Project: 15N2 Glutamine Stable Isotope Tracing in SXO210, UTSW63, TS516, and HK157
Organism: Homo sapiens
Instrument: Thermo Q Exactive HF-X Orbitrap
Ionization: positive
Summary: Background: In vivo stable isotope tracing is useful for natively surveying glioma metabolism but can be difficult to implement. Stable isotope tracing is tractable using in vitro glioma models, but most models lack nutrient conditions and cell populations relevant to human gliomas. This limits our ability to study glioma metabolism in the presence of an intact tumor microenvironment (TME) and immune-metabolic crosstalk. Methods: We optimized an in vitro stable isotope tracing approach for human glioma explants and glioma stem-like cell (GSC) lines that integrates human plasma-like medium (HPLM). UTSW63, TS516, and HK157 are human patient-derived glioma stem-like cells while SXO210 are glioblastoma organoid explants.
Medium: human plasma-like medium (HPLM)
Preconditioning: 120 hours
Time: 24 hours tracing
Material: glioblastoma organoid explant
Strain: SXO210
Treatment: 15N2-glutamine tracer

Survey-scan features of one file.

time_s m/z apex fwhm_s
542 325.042 1.5e5 8
542 219.133 1.5e5 13
542 212.043 1.2e5 10
542 376.992 1.1e5 9
543 355.010 5.3e5 14
543 200.058 9.3e4 8
543 248.953 8.6e4 18
543 222.054 8.3e4 46
543 232.979 8.2e4 14
543 73.065 6.8e4 19
543 156.084 3.9e4 7
544 263.123 4.0e5 8
544 154.044 5.8e4 11
544 378.989 5.5e4 9
544 74.071 5.3e4 22
544 179.063 4.5e4 13
545 335.072 1.8e5 8
545 202.107 4.4e4 13
545 615.152 3.9e4 8
545 400.242 3.9e4 22
546 124.087 5.0e5 17
546 324.057 1.4e5 10
546 212.039 1.2e5 10
546 122.071 1.2e5 19
546 117.065 7.6e4 3
546 160.096 6.2e4 22
546 212.112 5.8e4 34
546 200.127 5.8e4 14
546 113.107 5.4e4 18
548 212.098 3.8e5 10
548 212.152 1.5e5 23
548 190.049 1.2e5 32
548 393.978 9.0e4 13
548 165.113 7.7e4 11
548 113.047 6.3e4 9
548 252.143 6.1e4 45
548 243.073 5.1e4 9
548 178.035 4.8e4 11
548 236.148 4.6e4 64
549 387.969 2.5e5 10
